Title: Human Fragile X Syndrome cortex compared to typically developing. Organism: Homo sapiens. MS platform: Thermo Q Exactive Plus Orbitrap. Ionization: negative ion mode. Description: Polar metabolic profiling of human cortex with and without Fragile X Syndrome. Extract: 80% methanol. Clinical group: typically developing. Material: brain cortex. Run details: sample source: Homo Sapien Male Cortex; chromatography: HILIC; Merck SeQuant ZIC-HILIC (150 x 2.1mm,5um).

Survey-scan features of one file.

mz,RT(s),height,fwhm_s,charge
164.034,142,3.6e4,20,-
180.033,142,3.3e4,20,-
196.010,142,3.2e4,12,-
131.070,143,1.0e5,59,-
151.039,143,3.4e4,58,-
192.049,145,1.4e5,56,-
128.034,146,3.2e5,36,-
114.055,146,2.7e5,80,-
116.070,146,2.4e5,75,-
143.107,146,2.4e5,10,-
173.994,146,8.0e4,15,-
101.060,148,1.4e5,19,-
148.043,148,1.1e5,16,-
202.054,149,7.3e4,59,-
123.019,149,3.2e4,19,-
145.051,151,2.0e5,7,-
148.051,151,1.3e5,6,-
130.040,151,1.3e5,9,-
131.035,151,1.2e5,7,-
150.066,151,1.1e5,7,-
92.024,151,1.1e5,7,-
157.051,151,9.6e4,9,-
136.051,151,8.4e4,7,-
133.051,151,8.2e4,9,-
82.040,151,8.0e4,7,-
110.035,151,8.0e4,9,-
81.044,151,7.2e4,9,-
124.050,151,7.2e4,9,-
147.067,151,7.0e4,9,-
122.035,151,7.0e4,7,-
150.055,151,6.6e4,17,-
138.019,151,5.9e4,32,-
146.071,151,5.5e4,7,-
189.077,151,5.5e4,7,-
162.066,151,5.3e4,9,-
114.018,151,5.3e4,7,-
149.046,151,5.2e4,6,-
95.024,151,4.5e4,7,-
138.066,151,4.3e4,7,-
177.077,151,4.2e4,12,-
137.035,151,4.2e4,26,-
111.055,151,3.9e4,6,-
108.055,151,3.8e4,6,-
97.039,151,2.8e4,9,-
172.062,152,5.8e4,7,-
187.062,152,3.7e4,9,-
201.077,152,3.1e4,25,-
148.043,154,1.2e5,15,-
380.147,154,6.9e4,85,-
74.989,155,3.9e4,51,-
772.433,155,3.1e4,28,-
199.097,155,3.1e4,80,-
135.944,157,4.7e4,51,-
194.905,158,9.1e4,109,-
946.515,158,3.0e4,9,-
91.029,159,2.9e5,6,-
120.056,159,2.6e5,6,-
134.035,159,2.3e5,6,-
82.028,159,2.3e5,6,-
92.024,159,2.3e5,6,-
130.040,159,2.2e5,6,-
171.067,159,2.1e5,6,-
148.051,159,2.1e5,6,-
105.045,159,2.0e5,6,-
131.035,159,2.0e5,6,-
118.040,159,1.9e5,6,-
157.051,159,1.9e5,6,-
121.051,159,1.8e5,6,-
159.066,159,1.8e5,6,-
150.066,159,1.7e5,6,-
136.051,159,1.7e5,6,-
163.061,159,1.6e5,6,-
122.035,159,1.6e5,6,-
123.055,159,1.5e5,6,-
133.051,159,1.5e5,6,-
186.078,159,1.4e5,6,-
110.035,159,1.2e5,6,-
146.071,159,1.2e5,6,-
107.024,159,1.2e5,6,-
82.040,159,1.2e5,6,-
81.044,159,1.2e5,6,-
124.050,159,1.1e5,6,-
162.066,159,1.1e5,6,-
144.056,159,1.0e5,6,-
114.018,159,8.7e4,4,-
149.046,159,8.1e4,6,-
138.066,159,7.9e4,4,-
96.055,159,7.7e4,4,-
93.008,159,7.7e4,6,-
99.019,159,7.6e4,6,-
189.077,159,7.2e4,6,-
108.055,159,6.9e4,4,-
173.046,159,6.9e4,4,-
137.035,159,6.8e4,6,-
86.023,159,6.7e4,6,-
187.062,159,6.6e4,6,-
134.071,159,6.3e4,4,-
111.055,159,5.9e4,4,-
135.055,159,5.1e4,4,-
184.062,159,4.8e4,4,-
225.089,159,4.8e4,4,-
179.056,159,4.0e4,13,-
214.072,159,3.9e4,7,-
100.039,159,3.8e4,28,-
96.008,159,3.8e4,70,-
732.032,159,3.2e4,13,-
237.089,159,3.0e4,4,-
110.024,159,2.9e4,10,-
732.365,164,3.0e4,6,-
127.050,165,4.2e4,23,-
189.095,165,2.8e4,55,-
147.067,167,7.4e4,16,-
177.077,167,3.7e4,14,-
121.040,168,2.7e5,7,-
101.060,168,1.8e5,42,-
188.986,168,3.9e4,13,-
136.996,170,3.7e4,130,-
136.050,171,7.2e4,9,-
172.062,171,4.9e4,14,-
198.078,171,3.9e4,10,-
771.932,171,3.8e4,23,-
178.050,171,3.4e4,51,-
210.078,171,3.2e4,9,-
183.067,171,3.0e4,14,-
90.008,173,2.2e5,30,-
727.371,173,6.0e4,13,-
946.013,173,3.3e4,17,-
100.945,174,4.4e4,9,-
143.107,175,2.0e5,10,-
709.019,175,1.6e5,17,-
718.697,175,1.4e5,17,-
98.948,175,1.3e5,10,-
148.043,175,1.1e5,10,-
727.038,175,4.7e4,9,-
719.032,177,9.1e4,13,-
731.697,177,3.1e4,12,-
708.350,178,2.4e5,14,3
709.353,178,9.6e4,13,-
126.091,178,4.4e4,80,-
727.706,178,2.9e4,12,-
709.688,180,4.8e4,10,-
112.984,181,9.3e4,39,-
131.035,181,8.2e4,4,-
158.081,181,4.0e4,91,-
133.086,183,1.3e5,20,-
144.044,183,5.7e4,29,-
621.545,183,4.4e4,7,-
122.032,183,3.6e4,43,-
614.538,183,2.8e4,7,-
142.050,184,1.3e5,59,-
162.902,186,1.1e5,14,-
131.035,186,1.1e5,6,-
198.078,186,4.6e4,6,-
175.062,186,4.5e4,7,-
225.089,186,3.2e4,3,-
177.077,186,3.2e4,7,-
200.093,186,3.1e4,10,-
621.796,186,3.0e4,7,-
119.024,186,2.9e4,7,-
134.071,186,2.8e4,6,-
227.140,187,1.5e5,82,-
188.035,187,6.1e4,33,-
118.058,187,2.9e4,25,-
275.104,187,5.6e4,32,-
143.107,188,2.2e5,10,-
164.899,188,6.5e4,14,-
167.057,188,6.3e4,189,-
112.039,188,3.1e4,68,-
611.043,190,5.9e4,10,-
138.066,190,5.3e4,32,-
610.792,190,5.1e4,8,2
86.023,191,4.2e4,39,-
603.784,191,2.9e4,9,-
132.056,193,3.0e5,16,-
245.093,193,9.3e4,27,1
604.035,193,3.1e4,7,-
97.039,193,2.8e4,14,-
124.050,194,6.5e4,32,-
203.001,194,3.9e4,19,-
227.104,194,3.9e4,54,-
611.545,194,3.8e4,10,-
201.124,196,2.8e5,75,-
114.055,196,2.2e5,6,-
143.107,196,2.1e5,7,-
170.081,196,1.2e5,54,-
151.050,196,1.2e5,22,-
125.034,196,9.1e4,25,-
175.062,196,8.3e4,10,-
154.946,196,7.7e4,65,-
146.027,196,6.4e4,33,-
133.040,196,4.4e4,13,-
162.959,196,3.5e4,9,-
116.024,196,3.4e4,12,-
120.056,197,2.0e5,16,-
91.029,197,2.0e5,38,-
130.040,197,1.8e5,14,-
131.035,197,1.6e5,7,-
105.045,197,1.5e5,22,-
121.051,197,1.5e5,25,-
172.957,197,1.1e5,84,-
173.046,197,5.9e4,13,-
156.056,197,4.5e4,13,-
228.089,197,4.0e4,4,-
237.089,197,3.2e4,4,-
214.072,197,3.2e4,9,-
203.093,197,2.9e4,10,-
239.104,197,2.9e4,12,-
221.093,198,1.4e5,52,-
265.120,198,7.6e4,56,1
203.049,198,4.7e4,48,-
206.046,198,3.1e4,9,-
87.044,201,1.6e5,7,-
113.034,201,8.0e4,35,-
195.905,201,3.7e4,15,-
231.016,201,3.6e4,13,-
176.038,203,1.2e5,33,-
95.024,203,4.1e4,15,-
258.921,203,5.1e4,62,-
129.055,204,8.2e4,146,-
202.127,204,3.4e4,42,-
100.039,204,3.4e4,36,-
230.013,206,3.1e5,16,-
114.055,206,2.9e5,7,-
121.040,206,2.5e5,9,-
131.035,207,1.8e5,6,-
118.040,207,1.5e5,7,-
134.035,207,1.4e5,32,-
171.067,207,1.4e5,7,-
186.078,207,9.6e4,7,-
147.067,207,9.3e4,6,-
146.071,207,7.3e4,6,-
172.062,207,6.0e4,7,-
189.077,207,5.9e4,7,-
202.073,207,4.8e4,6,-
210.078,207,4.3e4,6,-
174.077,207,4.3e4,32,-
237.089,207,3.0e4,4,-
255.099,207,2.9e4,4,-
109.039,209,3.0e5,15,-
145.051,209,2.3e5,6,-
90.008,209,2.2e5,31,-
130.040,209,1.5e5,6,-
157.051,209,1.4e5,6,-
136.051,209,1.0e5,32,-
133.051,209,9.8e4,7,-
150.066,209,8.2e4,25,-
162.066,209,6.7e4,32,-
110.035,209,6.4e4,28,-
213.089,209,6.1e4,6,-
177.077,209,4.4e4,12,-
96.055,209,4.0e4,16,-
134.071,209,3.9e4,10,-
184.062,209,3.5e4,7,-
228.089,209,3.5e4,4,-
74.989,210,3.8e4,42,-
279.135,210,3.3e4,46,-
169.084,210,2.9e4,39,-
143.107,212,2.3e5,16,-
115.075,212,2.2e5,31,-
198.954,212,6.3e4,128,-
219.081,212,3.7e4,46,-
113.047,212,3.0e4,48,-
118.050,212,2.9e4,12,-
114.055,213,3.0e5,6,1
162.957,213,2.9e4,19,-
148.051,214,1.3e5,12,-
82.040,214,8.9e4,13,-
122.035,214,8.6e4,12,-
149.046,214,7.4e4,36,-
107.024,214,7.0e4,12,-
175.062,214,6.5e4,12,-
709.353,214,3.2e4,6,-
134.071,214,3.1e4,10,-
206.046,214,3.0e4,22,-
919.487,216,2.8e4,10,-
204.913,217,3.4e4,42,-
147.067,219,6.9e4,12,-
150.066,219,6.6e4,9,-
227.067,219,3.7e4,16,-
96.008,219,3.6e4,16,-
188.939,219,3.2e4,112,-
146.035,219,3.2e4,6,-
116.024,219,3.2e4,7,-
183.067,219,3.0e4,7,-
131.035,220,9.0e4,7,-
232.138,222,4.6e4,55,-
126.055,222,2.9e4,46,-
143.107,223,2.0e5,6,-
292.130,223,4.2e4,51,-
122.966,223,3.8e4,55,-
103.039,225,1.2e5,7,-
93.016,225,3.8e4,69,-
255.089,226,1.5e5,29,1
168.066,228,1.2e5,49,-
138.055,228,3.3e4,31,-
113.060,228,2.9e4,65,-
158.045,229,4.3e4,36,-
146.071,229,4.0e4,6,-
177.022,230,2.0e5,26,-
133.991,230,1.3e5,22,-
96.044,230,8.8e4,13,-
77.968,230,3.6e4,78,-
177.077,230,3.4e4,6,-
146.035,230,3.3e4,4,-
99.019,230,3.1e4,10,-
128.034,232,2.6e5,22,-
143.107,232,2.2e5,7,-
116.070,232,2.1e5,7,-
80.964,232,7.5e4,162,-
150.055,232,4.1e4,48,-
251.104,233,1.4e5,58,-
191.082,235,3.2e5,39,1
109.039,235,2.4e5,17,-
90.008,235,1.8e5,15,-
709.019,235,5.4e4,12,-
143.107,236,2.3e5,10,-
168.049,236,5.4e4,177,-
189.131,236,4.9e4,161,-
209.090,236,4.3e4,52,-
151.011,236,4.0e4,17,-
186.022,238,7.3e4,28,-
411.144,238,3.4e4,13,-
96.044,239,1.5e5,10,-
131.035,239,1.1e5,6,-
148.051,239,9.0e4,20,-
133.051,239,8.6e4,9,-
150.066,239,8.3e4,17,-
147.067,239,6.2e4,9,-
144.056,239,5.8e4,9,-
198.078,239,5.0e4,6,-
189.077,239,4.2e4,9,-
133.001,239,3.8e4,16,-
96.055,239,3.5e4,7,-
201.077,239,3.3e4,30,-
210.078,239,3.2e4,9,-
119.024,239,3.0e4,15,-
246.008,239,3.0e4,17,-
143.118,239,3.0e4,42,-
112.016,239,3.0e4,16,-
173.046,239,3.0e4,16,-
128.034,241,2.9e5,14,-
212.002,241,1.2e5,16,-
117.055,241,8.5e4,48,-
213.089,241,4.3e4,14,-
278.115,241,6.5e4,39,1
252.088,242,2.4e5,31,-
267.146,242,2.0e5,36,1
165.018,242,4.6e4,182,-
204.066,242,4.6e4,20,-
155.070,242,4.0e4,17,-
96.968,242,2.9e4,32,-
136.990,242,2.9e4,17,-
162.022,244,4.7e4,29,-
219.081,244,3.2e4,10,-
161.045,245,4.7e4,49,-
213.143,245,3.8e4,113,-
253.091,245,3.4e4,25,-
121.028,246,2.7e5,10,-
83.024,246,2.7e5,9,-
145.051,246,1.4e5,9,-
92.024,246,1.0e5,10,-
131.035,246,9.3e4,7,-
115.039,246,7.9e4,51,-
110.035,246,5.3e4,20,-
175.062,246,4.5e4,17,-
138.066,246,4.2e4,22,-
318.167,246,4.0e4,39,-
99.019,246,3.9e4,10,-
97.039,246,2.9e4,13,-
234.077,248,7.7e4,23,-
122.035,248,6.5e4,6,-
124.050,248,5.0e4,17,-
172.062,248,3.6e4,9,-
133.040,248,3.3e4,6,-
201.113,248,3.1e4,41,-
218.112,248,3.0e4,12,-
134.046,249,2.9e5,39,-
96.044,249,1.8e5,22,-
218.114,249,4.6e4,12,-
233.060,249,3.3e4,25,-
115.075,251,2.1e5,14,-
90.008,251,1.8e5,13,-
392.069,251,4.4e4,29,-
186.114,251,3.7e4,164,-
100.984,251,3.6e4,66,-
218.094,251,3.5e4,12,-
151.050,252,1.3e5,30,-
135.030,252,7.9e4,19,-
105.044,252,6.5e4,6,-
237.088,252,5.6e4,24,-
183.077,252,4.9e4,23,-
288.157,252,3.8e4,55,-
255.099,254,1.8e5,25,1
207.077,254,1.4e5,23,1
250.066,254,4.4e4,16,-
128.941,254,3.5e4,16,-
128.034,255,3.1e5,19,-
165.066,255,7.5e4,23,-
277.081,255,4.1e4,25,1
174.022,257,2.0e5,22,-
